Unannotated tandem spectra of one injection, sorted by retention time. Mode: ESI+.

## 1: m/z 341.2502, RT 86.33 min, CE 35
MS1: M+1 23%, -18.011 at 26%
#M/Z  relative abundance
325.2409  100
307.2943  9

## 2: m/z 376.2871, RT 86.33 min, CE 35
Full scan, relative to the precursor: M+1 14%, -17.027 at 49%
#M/Z  relative abundance
359.1466  20
358.3593  100
344.9630  7
340.2500  12
331.1726  14
317.3147  13
287.9918  9
278.9066  19
276.2864  14
260.1816  5
221.0551  9
209.0162  4
198.9613  7
171.1018  7
168.8829  10
167.1320  7
147.0207  7
141.0594  6
125.0476  6
113.0260  10

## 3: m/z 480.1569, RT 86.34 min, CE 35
#M/Z  relative abundance
462.4261  100
461.3579  73
444.3291  15
437.4104  7
435.3174  7
422.3210  31
421.3377  18
417.2284  36
406.3861  7
404.9138  14
392.1239  13
387.3101  8
384.9716  12
383.0638  9
380.3487  16
376.3294  13
364.2083  7
360.2335  10
349.6606  7
348.3042  7
338.3304  8
337.2692  6
335.1503  14
322.2067  7
279.1877  9
267.1436  6
235.0871  8
199.0703  11

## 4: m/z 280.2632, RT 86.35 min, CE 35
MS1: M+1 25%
#M/Z  relative abundance
265.1029  8
263.2652  100
249.0717  5
245.1800  69
184.1009  5
179.1677  5
163.0731  4
149.0114  5
135.0456  5

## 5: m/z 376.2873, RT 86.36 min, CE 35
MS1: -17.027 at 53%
#M/Z  relative abundance
359.2051  94
358.1012  100
344.9375  9
344.3284  17
341.3388  59
340.2415  25
329.1459  13
326.9427  59
319.1775  7
295.0468  8
278.1253  16
271.2427  8
269.2980  22
250.8345  19
235.0656  20
234.1623  9
229.2847  7
227.8388  8
214.9034  10
207.0108  15
183.0098  11
160.9059  6
138.0859  6
135.0595  15
113.1255  12

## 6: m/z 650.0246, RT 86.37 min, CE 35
#M/Z  relative abundance
632.7748  33
631.5205  100
613.9225  18
604.5463  15
603.2659  11
591.1005  43
589.5644  30
588.8766  10
587.3052  11
576.1270  19
564.2053  13
536.1802  20
533.2978  9
521.7289  13
519.5198  15
515.0600  11
503.5887  10
463.2592  10
458.2298  10
449.8184  11
404.3630  14
383.4158  10
369.4486  14
364.9750  22
350.7186  16
343.6521  9
319.2938  9
268.8971  9

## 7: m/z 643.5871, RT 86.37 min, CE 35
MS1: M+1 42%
#M/Z  relative abundance
625.5593  100
608.2143  27
607.2820  29
597.9756  29
594.0597  27
587.0688  33
581.6859  41
557.2666  20
555.4313  31
511.3823  40
495.3785  18
485.1694  31
483.4343  24
478.2644  20
464.1996  28
439.2001  22
427.0662  20
395.1697  25
383.3134  20
372.0853  30
371.2537  22
367.3393  35
355.2811  33
337.1382  41
269.2032  20
195.0233  19
193.1530  18
181.1213  19

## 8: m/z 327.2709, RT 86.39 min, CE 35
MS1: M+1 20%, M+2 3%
#M/Z  relative abundance
311.1699  100
297.1898  8
293.0880  5
283.1654  6
255.1151  15
252.9552  33
250.9885  21
249.2171  4
197.1092  5
185.1367  5
182.9592  4
181.0333  5
174.9907  7

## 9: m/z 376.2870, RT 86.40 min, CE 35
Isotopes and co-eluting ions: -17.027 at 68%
#M/Z  relative abundance
359.0778  75
358.1684  100
348.1587  11
345.0524  13
344.1699  12
341.3419  13
339.1000  7
332.2783  16
327.0321  7
319.1958  20
305.2258  12
291.1881  7
289.3220  13
288.2444  10
272.1876  6
269.1386  18
263.8383  22
237.0760  6
224.2393  6
219.2797  7
217.2126  7
201.0117  16
187.0602  28
177.1310  8
168.9797  20
164.1483  8
159.0542  13
151.0917  6

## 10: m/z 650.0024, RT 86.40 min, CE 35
#M/Z  relative abundance
632.6945  14
631.6616  100
620.2054  13
604.6769  17
603.4802  47
598.9339  14
592.3760  15
591.0677  54
589.5097  40
577.5409  16
547.9560  20
531.5394  16
517.3583  13
491.3000  15
479.8006  15
461.7426  16
460.7546  12
447.1743  12
445.1508  19
435.0603  22
421.2551  17
415.4141  20
407.0466  16
391.2836  15
383.2435  12
355.1695  15
343.1865  31
337.1475  14

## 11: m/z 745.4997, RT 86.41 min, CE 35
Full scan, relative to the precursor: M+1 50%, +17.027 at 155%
#M/Z  relative abundance
729.6805  15
728.0298  67
727.1213  100
698.9559  30
687.4911  24
686.5540  20
683.6120  28
680.9468  18
671.6127  18
641.5835  24
631.3306  27
617.5013  22
572.8389  33
571.5179  28
555.1169  20
507.6586  25
475.4166  22
469.6901  18
465.1174  26
448.9220  14
427.4359  15
413.0358  23
405.2116  14
403.3526  22
367.2845  25
366.3631  35
345.1247  29
232.8033  20

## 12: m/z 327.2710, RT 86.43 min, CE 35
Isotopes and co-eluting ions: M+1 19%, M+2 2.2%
#M/Z  relative abundance
312.1271  9
311.1516  100
301.3722  5
255.2148  13
252.8568  30
251.0359  22
182.9966  5

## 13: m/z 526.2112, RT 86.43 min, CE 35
#M/Z  relative abundance
510.4134  39
509.3854  68
508.4195  100
507.3200  28
491.5180  16
490.4435  42
485.3770  13
480.3820  35
473.3536  31
467.3151  25
466.2722  77
463.2411  20
425.2634  34
410.1247  39
405.3640  25
379.9536  17
378.3244  26
352.3247  26
347.6697  12
338.3658  13
337.1710  12
331.2799  13
327.2733  17
325.2011  12
322.9936  13
257.1942  19
209.8574  14
159.0957  21

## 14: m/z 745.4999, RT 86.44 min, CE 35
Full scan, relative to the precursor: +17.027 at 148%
#M/Z  relative abundance
735.9775  51
728.3188  42
727.3398  100
699.2496  47
691.7061  20
683.6666  25
681.9935  23
657.6596  24
643.3922  17
625.6049  22
578.6167  25
573.3657  28
571.4064  15
557.2814  18
531.5577  34
529.1179  23
513.4561  18
508.7700  29
493.4600  15
489.0352  21
459.2848  21
415.2051  21
397.1415  15
359.2330  19
325.3094  24
269.1683  17
251.1998  38
211.1700  19

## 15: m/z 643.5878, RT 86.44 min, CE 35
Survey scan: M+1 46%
#M/Z  relative abundance
625.6794  78
625.0328  100
623.0452  34
607.4727  55
569.1023  36
567.4895  27
560.5798  34
555.4225  51
551.4096  45
529.6940  37
525.3356  34
509.1232  37
502.5377  34
501.3648  53
421.0876  33
415.2767  36
397.4133  51
395.3304  27
389.2451  53
385.3621  46
368.9938  45
353.2964  55
323.2540  42
309.3195  52
307.3160  27
287.0948  32
260.2918  35
254.7548  27

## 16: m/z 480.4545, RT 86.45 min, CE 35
#M/Z  relative abundance
471.4831  8
463.1291  37
462.3112  100
445.3097  11
439.2409  26
436.5325  23
435.0177  17
433.8615  10
424.4006  20
423.2555  29
421.4752  11
420.6830  23
419.9326  8
406.1613  8
397.1779  10
382.7035  14
377.9942  19
371.2577  11
368.7996  13
366.0118  11
357.2193  11
325.3378  10
291.2241  14
274.3344  8
198.9540  8
197.2474  8
189.1421  24
164.0029  18

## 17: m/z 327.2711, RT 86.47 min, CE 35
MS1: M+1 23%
#M/Z  relative abundance
311.2059  100
297.2648  5
255.2562  20
252.9553  30
250.9138  17
239.0979  5
183.0161  6
136.9806  6
110.9486  4

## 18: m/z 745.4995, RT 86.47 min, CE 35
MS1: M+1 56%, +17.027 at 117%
#M/Z  relative abundance
728.2178  45
727.3013  49
713.7574  27
709.3320  41
687.4186  100
684.1791  27
657.3234  44
651.6266  39
633.0091  29
587.0719  49
577.3426  29
575.0723  33
529.3777  33
517.1658  30
483.4461  26
461.5342  36
455.0923  34
447.3842  28
444.9547  29
417.0710  39
404.9179  46
399.2883  24
393.1519  75
360.1505  43
293.2389  93
277.3357  41
251.1859  60
237.1371  28

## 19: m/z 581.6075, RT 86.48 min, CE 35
#M/Z  relative abundance
564.0621  50
563.1961  99
553.1985  11
545.3945  46
523.4432  31
521.4213  100
507.3391  12
505.4951  12
492.1492  11
481.3939  19
480.3885  14
479.3263  16
465.4923  18
451.0878  14
409.3531  20
407.1224  16
405.2930  12
403.4189  12
389.6683  11
361.3523  18
352.0129  20
351.2090  16
349.4230  17
335.3370  12
309.2438  11
279.3187  26
273.2786  11
250.0322  12

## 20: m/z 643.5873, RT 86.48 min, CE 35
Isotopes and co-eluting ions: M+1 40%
#M/Z  relative abundance
626.5469  18
625.3830  100
601.5298  21
583.3188  21
582.0560  14
580.0152  12
558.1901  13
555.5421  43
551.3187  14
523.4882  13
513.2174  42
495.1888  17
467.2466  13
453.3699  18
415.1379  18
397.2293  12
385.4273  28
363.1793  11
351.4080  14
339.3563  12
329.3973  28
323.2022  25
322.1706  12
321.2856  15
316.0872  14
307.0346  14
295.1661  12
237.0222  18

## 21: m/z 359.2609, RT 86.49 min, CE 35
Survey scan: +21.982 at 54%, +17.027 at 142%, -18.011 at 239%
#M/Z  relative abundance
350.2329  5
341.3961  100
340.7422  16
323.3159  9
313.3908  9
285.2841  4
265.3152  14
251.3170  25
247.0886  6

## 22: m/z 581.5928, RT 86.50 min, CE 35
#M/Z  relative abundance
564.5699  31
563.4301  100
553.3500  20
547.5989  21
545.5768  23
539.0142  28
537.3746  21
521.4800  60
507.3989  99
498.4951  21
493.7304  36
467.2765  23
465.4145  18
461.3799  16
451.3533  30
445.4662  29
440.9788  17
433.2932  22
421.4890  24
409.3121  33
408.0471  28
391.2266  21
379.2870  35
335.1993  26
325.1093  32
307.3411  29
287.2717  23
207.8531  20

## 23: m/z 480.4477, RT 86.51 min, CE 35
#M/Z  relative abundance
463.3280  13
462.4870  100
452.1617  12
449.5053  6
448.7391  7
444.3802  16
438.9464  6
436.3597  15
434.1574  7
423.3430  18
422.1054  10
420.4543  20
398.9810  6
393.4073  14
381.3491  8
378.9361  7
377.2253  7
367.4020  11
337.2838  11
334.1500  11
332.6636  9
320.3293  10
319.3672  6
318.1577  7
280.2663  7
226.9384  15
185.1445  11
147.9849  7

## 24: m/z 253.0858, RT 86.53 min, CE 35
#M/Z  relative abundance
238.0522  22
235.2084  73
226.1338  4
225.0320  31
217.0664  20
211.1786  11
207.2193  16
206.2294  4
197.1528  16
195.1878  32
191.0602  6
182.0165  7
177.1182  14
175.0500  10
166.9215  5
164.8361  16
153.0040  5
150.9702  100
146.9482  4
139.0425  7
137.1327  6
128.8790  8
122.9568  27
119.0865  14
111.0044  10
109.0888  6
98.9225  13
95.0899  8

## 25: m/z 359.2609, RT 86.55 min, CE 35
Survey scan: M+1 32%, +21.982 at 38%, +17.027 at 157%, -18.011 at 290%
#M/Z  relative abundance
342.3915  7
341.2567  100
315.2941  7
314.0560  5
286.0727  4
271.1473  7
255.0169  4
253.2467  5
251.2959  20
247.1011  7
165.1288  5
150.9008  14
135.1220  5

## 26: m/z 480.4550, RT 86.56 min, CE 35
#M/Z  relative abundance
463.2573  47
462.4142  100
448.9893  11
445.2090  20
444.4666  68
438.3127  10
437.2911  20
434.4270  12
423.2283  18
421.3645  24
420.2085  22
405.2496  22
392.3891  16
389.9449  11
357.4120  13
355.8229  30
352.2689  21
350.6784  65
335.0394  24
309.2083  12
295.2562  13
292.2940  19
260.1978  15
233.1972  13
226.9035  10
194.8294  11
182.9895  15
167.1985  24

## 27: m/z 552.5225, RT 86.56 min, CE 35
#M/Z  relative abundance
535.3043  100
534.3416  98
516.7521  32
513.9299  34
506.5143  38
495.0514  15
494.0840  14
493.4050  48
492.2421  40
490.4246  17
482.8516  24
478.3024  27
476.9711  22
471.5410  23
465.3240  40
451.3527  54
406.4873  23
394.3471  16
391.1230  47
344.0057  24
338.2180  35
309.1207  25
277.1337  17
240.2092  17
211.0811  38
199.2407  35
195.1513  15
190.9608  17

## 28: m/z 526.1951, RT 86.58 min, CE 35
#M/Z  relative abundance
509.3622  42
508.3207  100
507.2902  40
495.4322  15
491.3887  10
490.3887  15
489.1935  14
479.8788  20
468.3657  16
467.5709  12
466.5715  32
465.4389  16
463.3831  11
438.3470  15
437.3898  15
434.2704  17
407.1143  10
380.2649  12
362.3899  13
340.0501  17
338.0620  16
325.7111  17
308.0881  16
293.1829  10
277.2126  14
253.9891  10
235.1235  11
177.0949  9

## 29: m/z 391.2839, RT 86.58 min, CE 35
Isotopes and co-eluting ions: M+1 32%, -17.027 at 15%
#M/Z  relative abundance
383.1370  6
376.3087  8
375.2381  24
374.2434  90
364.3044  5
356.8916  10
343.2151  32
334.3492  11
333.2801  12
331.9172  24
325.2145  8
315.0583  12
305.6916  5
279.9915  40
278.9956  21
276.0114  4
225.9624  4
209.2039  5
191.1280  5
178.0113  7
167.9269  26
166.9065  14
164.9220  6
149.8715  100
148.8853  86
135.0310  18
124.9988  6

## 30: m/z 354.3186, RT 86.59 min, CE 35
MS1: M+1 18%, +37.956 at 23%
#M/Z  relative abundance
336.2744  84
330.9576  43
313.2586  100
295.2583  6

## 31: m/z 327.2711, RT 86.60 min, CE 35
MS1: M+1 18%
#M/Z  relative abundance
311.2068  6
310.1095  100
292.2132  7
250.1820  6
214.0856  5

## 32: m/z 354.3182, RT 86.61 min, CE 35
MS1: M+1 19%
#M/Z  relative abundance
336.2422  85
331.1158  38
313.1790  100
295.1564  8

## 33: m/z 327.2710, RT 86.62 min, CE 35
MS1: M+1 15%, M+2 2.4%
#M/Z  relative abundance
311.1140  7
310.2016  100
292.2537  7
282.2773  9
250.1837  8
228.0825  5

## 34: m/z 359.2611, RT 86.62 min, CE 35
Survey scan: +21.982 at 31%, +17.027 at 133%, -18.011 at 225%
#M/Z  relative abundance
344.3022  4
341.2887  100
323.2098  6
302.1988  4
270.9916  5
265.2466  11
251.2075  8

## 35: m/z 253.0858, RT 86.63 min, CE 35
#M/Z  relative abundance
237.9835  14
234.9529  53
225.0235  20
217.0964  26
210.8937  14
197.1275  21
195.0611  18
178.9695  6
177.0594  5
175.0374  9
171.0768  7
168.8939  5
167.1810  6
152.8949  5
151.0458  100
133.1409  4
126.8961  10
123.1188  12
118.9836  7
108.9219  5
95.0904  6

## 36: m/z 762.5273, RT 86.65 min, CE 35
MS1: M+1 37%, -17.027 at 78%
#M/Z  relative abundance
744.6286  83
743.1297  43
733.0887  30
730.5134  36
726.8577  34
702.5886  57
699.3386  59
674.6415  33
672.1116  57
660.5180  30
657.0893  100
643.5139  34
611.6678  44
555.0184  29
455.3380  33
442.9414  30
422.1876  59
416.2833  68
412.0855  41
401.2206  40
394.2344  60
378.1194  40
334.2812  60
327.1115  56
282.9772  34
282.1815  33
252.1927  46
251.1323  66

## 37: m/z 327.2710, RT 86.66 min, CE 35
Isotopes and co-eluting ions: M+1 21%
#M/Z  relative abundance
310.2307  100
282.2340  6
250.2213  8
228.0829  5
214.1324  6
142.9639  5

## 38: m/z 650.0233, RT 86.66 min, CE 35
#M/Z  relative abundance
632.8203  29
631.5821  100
615.3395  18
613.4116  29
592.5095  16
591.5800  14
590.6726  20
577.4858  24
575.3101  34
547.5652  19
538.4251  22
535.9367  16
520.5972  25
493.2169  25
490.9587  17
489.4128  15
477.3078  24
451.0491  16
434.2213  15
401.1160  15
385.7481  15
369.2148  16
361.0354  21
341.1929  14
336.9573  28
333.0464  33
323.1332  18
297.1362  14

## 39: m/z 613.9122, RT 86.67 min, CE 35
#M/Z  relative abundance
597.2398  21
596.2613  21
595.4070  100
581.3205  18
578.2069  30
577.0475  36
553.4553  31
549.6135  30
539.2952  34
496.2491  24
484.2961  19
483.1179  19
467.0314  39
457.3998  38
452.9676  28
423.3058  28
413.2043  17
393.2194  18
381.3002  31
341.2684  28
333.4081  33
326.3701  18
290.9288  18
289.1575  34
269.0576  21
238.0698  21
209.0357  22
194.8872  34

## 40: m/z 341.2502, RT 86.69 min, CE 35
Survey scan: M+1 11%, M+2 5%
#M/Z  relative abundance
323.2014  100
305.2258  5
247.2779  9

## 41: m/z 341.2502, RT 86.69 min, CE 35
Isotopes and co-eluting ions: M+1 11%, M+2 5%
#M/Z  relative abundance
325.2181  100
307.1931  9

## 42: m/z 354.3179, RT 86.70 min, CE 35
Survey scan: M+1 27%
#M/Z  relative abundance
337.3469  5
336.2353  66
331.0230  51
313.2099  100
295.2174  8

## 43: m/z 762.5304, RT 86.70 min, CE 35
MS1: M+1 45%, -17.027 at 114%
#M/Z  relative abundance
744.8260  100
744.1577  71
733.7486  53
730.3425  34
709.1901  31
705.5585  40
673.5220  80
671.7648  44
656.5504  32
590.3102  31
588.3398  63
579.0448  74
574.4008  46
571.3256  35
545.3719  62
510.2277  47
506.5189  49
492.7546  61
486.2872  44
482.0858  33
457.4051  44
432.2803  34
388.1283  62
368.1765  45
359.8335  67
331.1457  31
265.1131  48
237.0090  40

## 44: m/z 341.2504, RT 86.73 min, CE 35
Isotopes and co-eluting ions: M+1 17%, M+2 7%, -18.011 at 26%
#M/Z  relative abundance
323.2372  100
305.1678  5
247.3087  6
121.0959  5

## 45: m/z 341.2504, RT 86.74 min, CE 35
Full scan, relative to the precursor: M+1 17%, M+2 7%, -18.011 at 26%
#M/Z  relative abundance
325.3529  100
324.6841  18
307.2891  11

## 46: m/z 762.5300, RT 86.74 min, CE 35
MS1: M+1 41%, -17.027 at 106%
#M/Z  relative abundance
755.3886  24
745.5118  100
728.3945  24
726.3924  59
719.1255  36
716.1724  22
714.3094  36
704.3995  36
702.6828  66
648.8644  39
642.7950  22
631.4970  37
621.6531  26
616.3006  88
574.5977  54
556.4925  22
540.4818  47
522.1676  46
470.2665  24
457.2653  20
400.0132  37
378.2198  28
375.0610  21
359.7913  23
354.4111  21
351.2387  24
269.0005  20
224.8786  23

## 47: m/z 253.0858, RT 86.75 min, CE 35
#M/Z  relative abundance
243.1717  5
238.0051  25
236.1396  6
235.1015  66
225.1551  15
217.1643  17
210.2429  7
209.1771  5
207.2359  6
199.1010  8
197.0759  22
195.1000  18
193.1059  9
183.0607  5
178.8661  4
176.8070  5
169.1012  7
164.8018  6
157.0359  4
150.9825  100
148.9581  9
145.1014  5
129.0893  7
126.0956  5
123.0802  15
121.1301  6
108.9300  10
94.9468  9

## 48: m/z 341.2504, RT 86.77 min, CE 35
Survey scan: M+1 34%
#M/Z  relative abundance
323.1841  100
247.2346  7
121.1035  4

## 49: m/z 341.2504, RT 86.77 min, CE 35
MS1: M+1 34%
#M/Z  relative abundance
325.3467  100
324.6632  19
307.1877  9

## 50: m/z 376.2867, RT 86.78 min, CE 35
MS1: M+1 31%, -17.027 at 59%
#M/Z  relative abundance
358.9900  100
358.1021  53
345.1140  6
341.0535  64
340.0244  5
335.4167  10
326.2855  12
320.0897  26
314.2025  5
302.2139  11
298.6840  6
289.2062  18
272.3005  11
255.2707  4
251.8469  4
245.1168  4
241.2359  5
232.1833  5
219.1571  12
212.1326  11
197.0092  12
193.1413  7
188.9131  9
185.0055  15
179.2015  5
168.9014  38
120.9607  7
113.0452  8

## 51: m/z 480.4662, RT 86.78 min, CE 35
#M/Z  relative abundance
463.3097  15
462.3263  100
451.2950  16
444.9065  6
439.0491  5
434.3818  9
423.3853  6
421.2687  11
418.4251  5
416.4850  4
411.3529  10
403.4944  5
401.4129  5
392.4225  5
382.1433  7
379.2982  7
378.3538  12
368.1481  5
336.4133  6
335.2634  7
329.3130  13
322.1617  6
306.0036  6
266.1169  4
257.1503  7
240.9432  8
222.2266  5
178.8593  8

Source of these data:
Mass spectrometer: LTQ-FT (Thermo Fisher Scientific)
Sample: a blank or control run
Study: LC-MS analysis of parsley
